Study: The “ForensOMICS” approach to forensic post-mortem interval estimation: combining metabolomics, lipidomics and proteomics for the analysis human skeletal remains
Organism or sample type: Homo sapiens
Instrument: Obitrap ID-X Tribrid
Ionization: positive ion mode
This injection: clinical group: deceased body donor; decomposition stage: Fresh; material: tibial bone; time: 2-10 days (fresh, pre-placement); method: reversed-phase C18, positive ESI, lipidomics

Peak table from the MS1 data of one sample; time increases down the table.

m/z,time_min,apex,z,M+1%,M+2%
924.7144,3.95,7.6e5,1,75,-
971.6811,3.95,7.5e5,-,-,-
1018.7540,3.95,7.1e5,-,-,-
912.6773,3.95,6.7e5,1,53,-
786.6086,3.95,6.6e5,-,-,-
1096.7955,3.95,6.5e5,-,-,-
760.5812,3.95,6.4e5,-,-,-
778.5495,3.95,6.3e5,-,-,-
607.0969,3.95,5.5e5,-,-,-
844.0867,3.97,5.4e5,-,-,-
995.7597,3.98,1.2e6,-,-,-
518.3774,3.98,8.3e5,1,53,-
736.5746,3.98,6.8e5,-,-,-
563.0703,3.98,6.4e5,-,-,-
752.5692,3.98,5.8e5,-,-,-
865.6605,3.98,5.8e5,-,-,-
368.4271,4.01,3.3e6,1,32,-
534.3726,4.01,2.9e6,1,38,-
684.5421,4.01,2.1e6,1,44,-
489.3151,4.01,1.2e6,1,36,-
1037.7751,4.01,7.2e5,-,-,-
640.5381,4.02,2.1e6,1,38,-
508.4590,4.06,8.9e5,-,-,-
682.5276,4.10,1.3e6,1,60,-
711.5620,4.10,1.3e6,-,-,-
710.5585,4.15,2.7e6,-,-,-
596.5115,4.15,1.5e6,1,42,-
577.7457,4.15,7.4e5,-,-,-
396.3489,4.15,6.5e5,-,-,-
566.5006,4.18,7.7e5,-,-,-
572.4340,4.18,6.9e5,-,-,-
688.5740,4.18,6.9e5,-,-,-
548.3949,4.18,6.2e5,-,-,-
992.7427,4.25,2.5e6,1,69,-
769.5490,4.25,2.5e6,-,-,-
1020.7723,4.25,2.0e6,1,52,-
790.5900,4.25,1.7e6,-,-,-
866.6732,4.25,1.4e6,1,64,-
626.5369,4.25,1.3e6,1,32,-
659.5155,4.25,1.2e6,-,-,-
778.0479,4.25,1.2e6,2,51,-
496.4227,4.25,1.0e6,-,-,-
804.2653,4.25,1.0e6,1,73,62
579.9297,4.25,1.0e6,-,-,-
1006.7912,4.25,9.9e5,1,63,-
894.6674,4.25,8.8e5,-,-,-
510.4381,4.25,8.7e5,-,-,-
598.5059,4.25,6.9e5,1,47,-
862.6421,4.25,6.5e5,1,45,-
1168.8519,4.25,6.5e5,-,-,-
1009.7413,4.25,6.2e5,-,-,-
879.6131,4.25,5.8e5,-,-,-
774.5648,4.25,5.8e5,1,49,-
689.5264,4.25,5.7e5,-,-,-
901.6294,4.25,5.6e5,-,-,-
953.7493,4.25,5.6e5,-,-,-
776.2343,4.26,1.3e6,1,72,60
1004.7763,4.26,1.3e6,1,66,-
836.0897,4.26,1.2e6,-,-,-
552.4851,4.26,1.0e6,-,-,-
378.3597,4.26,9.6e5,-,-,-
645.4995,4.26,7.6e5,-,-,-
822.0746,4.26,7.3e5,-,-,-
624.4574,4.26,6.2e5,-,-,-
997.6967,4.26,5.3e5,-,-,-
488.4482,4.28,5.4e5,-,-,-
640.5167,4.35,1.7e6,1,43,-
858.6669,4.40,7.0e5,-,-,-
508.4591,4.44,6.0e5,-,-,-
642.5321,4.50,3.3e6,1,46,-
624.5217,4.50,2.2e6,1,33,-
652.5531,4.50,1.6e6,1,43,12
647.4876,4.50,1.6e6,1,53,-
730.6214,4.50,1.6e6,1,54,-
920.6872,4.50,1.2e6,-,-,-
466.4121,4.50,1.2e6,1,25,-
589.4846,4.50,1.1e6,1,40,-
982.7923,4.50,6.8e5,-,-,-
717.5230,4.50,6.7e5,-,-,-
1003.7638,4.50,6.6e5,-,-,-
796.5947,4.50,5.7e5,1,45,-
887.6124,4.50,5.6e5,2,56,-
822.5746,4.50,5.4e5,-,-,-
492.4068,4.50,5.4e5,-,-,-
441.2995,4.55,1.4e6,1,27,-
666.5327,4.56,2.8e6,1,42,-
674.5066,4.56,1.2e6,-,-,-
675.6784,4.56,9.2e5,1,43,-
673.5026,4.61,3.0e6,-,-,-
650.5376,4.61,2.5e6,1,46,-
755.5336,4.61,1.7e6,-,-,-
777.5462,4.61,1.4e6,2,95,-
712.5102,4.61,1.2e6,-,-,-
757.6402,4.61,1.2e6,1,23,-
698.5884,4.61,1.2e6,-,-,-
605.4795,4.61,1.1e6,1,44,-
858.1024,4.61,1.1e6,-,-,-
422.3861,4.61,1.1e6,1,28,-
703.5426,4.61,1.1e6,-,-,-
690.4974,4.61,9.6e5,-,-,-
510.4384,4.61,9.1e5,1,27,-
879.6124,4.61,8.7e5,-,-,-
814.5793,4.61,8.4e5,-,-,-
464.4327,4.61,8.1e5,-,-,-
628.5013,4.61,7.8e5,1,34,-
824.6635,4.61,7.5e5,-,-,-
905.6949,4.61,6.9e5,-,-,-
1096.7955,4.61,6.2e5,-,-,-
513.8904,4.61,6.2e5,-,-,-
760.5428,4.61,6.0e5,-,-,-
466.3787,4.61,5.7e5,-,-,-
836.5900,4.61,5.4e5,-,-,-
578.0806,4.61,5.3e5,-,-,-
1153.7231,4.66,6.3e5,-,-,-
678.5684,4.67,1.2e6,1,48,-
563.0703,4.69,6.8e5,-,-,-
661.5301,4.69,5.3e5,1,34,-
470.3522,4.69,5.2e5,-,-,-
756.6368,4.72,2.5e6,-,-,-
1004.7747,4.72,1.8e6,-,-,-
1002.7590,4.72,1.4e6,1,72,-
1006.7915,4.72,1.4e6,1,64,-
719.5720,4.72,1.1e6,-,-,-
882.6673,4.72,1.1e6,-,-,-
1080.8003,4.72,1.0e6,1,74,-
1009.7398,4.72,9.5e5,-,-,-
812.6632,4.72,9.3e5,1,50,-
880.1160,4.72,8.4e5,-,-,-
816.6439,4.72,7.5e5,-,-,-
791.5973,4.72,7.4e5,-,-,-
877.6625,4.72,7.2e5,-,-,-
836.6637,4.72,6.1e5,1,62,-
990.7963,4.72,6.1e5,-,-,-
699.5967,4.72,6.1e5,-,-,-
844.0865,4.72,6.1e5,-,-,-
1184.8470,4.72,5.9e5,-,-,-
772.6208,4.72,5.9e5,-,-,-
625.5249,4.72,5.7e5,-,-,-
838.6783,4.72,5.4e5,-,-,-
622.1072,4.72,5.3e5,-,-,-
1168.8527,4.73,8.6e5,1,77,-
1124.8269,4.73,7.3e5,1,70,-
716.5547,4.73,5.4e5,-,-,-
673.5020,4.75,3.4e6,1,45,-
974.7304,4.75,2.1e6,1,72,-
973.6989,4.75,2.0e6,-,-,-
768.6000,4.75,1.8e6,-,-,-
856.6513,4.75,1.8e6,-,-,-
672.4917,4.75,1.7e6,-,-,-
1000.7202,4.75,1.6e6,-,-,-
850.6418,4.75,1.6e6,-,-,-
984.7315,4.75,1.6e6,-,-,-
782.6159,4.75,1.6e6,1,58,-
707.5455,4.75,1.6e6,1,40,-
808.6317,4.75,1.5e6,1,58,-
702.5901,4.75,1.3e6,1,43,-
965.7116,4.75,1.2e6,-,-,-
766.5848,4.75,1.2e6,1,51,-
955.7654,4.75,1.2e6,-,-,-
784.6310,4.75,1.1e6,1,41,-
884.6834,4.75,1.0e6,1,56,-
822.6098,4.75,1.0e6,-,-,-
1037.7746,4.75,9.6e5,1,87,-
827.6463,4.75,9.4e5,-,-,-
811.6512,4.75,8.7e5,-,-,-
901.6326,4.75,8.6e5,2,108,-
1014.7813,4.75,8.5e5,-,-,-
800.5718,4.75,7.1e5,-,-,-
883.6703,4.75,6.9e5,-,-,-
921.6875,4.75,6.9e5,-,-,-
979.6861,4.75,6.9e5,-,-,-
815.6440,4.75,6.8e5,-,-,-
848.6285,4.75,6.7e5,-,-,-
602.4454,4.75,6.5e5,-,-,-
946.7001,4.75,6.5e5,-,-,-
937.7542,4.75,6.5e5,1,68,-
871.6707,4.75,6.4e5,-,-,-
1021.7729,4.75,6.3e5,-,-,-
913.6779,4.75,6.3e5,-,-,-
956.6934,4.75,6.2e5,-,-,-
901.7179,4.75,6.1e5,-,-,-
1028.7614,4.75,6.0e5,-,-,-
912.6749,4.75,5.9e5,-,-,-
929.6725,4.75,5.7e5,-,-,-
802.5949,4.75,5.6e5,-,-,-
1053.7715,4.75,5.6e5,-,-,-
720.5766,4.75,5.4e5,-,-,-
890.6788,4.75,5.3e5,-,-,-
803.5657,4.76,5.9e5,1,77,-
972.7148,4.76,5.7e5,-,-,-
579.4635,4.76,5.6e5,-,-,-
742.5846,4.76,5.5e5,-,-,-
986.7484,4.77,1.1e6,-,-,-
829.6235,4.77,5.8e5,-,-,-
996.7695,4.78,2.8e6,-,-,-
794.6158,4.78,2.5e6,-,-,-
826.6415,4.78,1.6e6,-,-,-
854.6360,4.78,1.6e6,1,47,-
1010.7503,4.78,1.4e6,1,56,-
870.6671,4.78,1.2e6,-,-,-
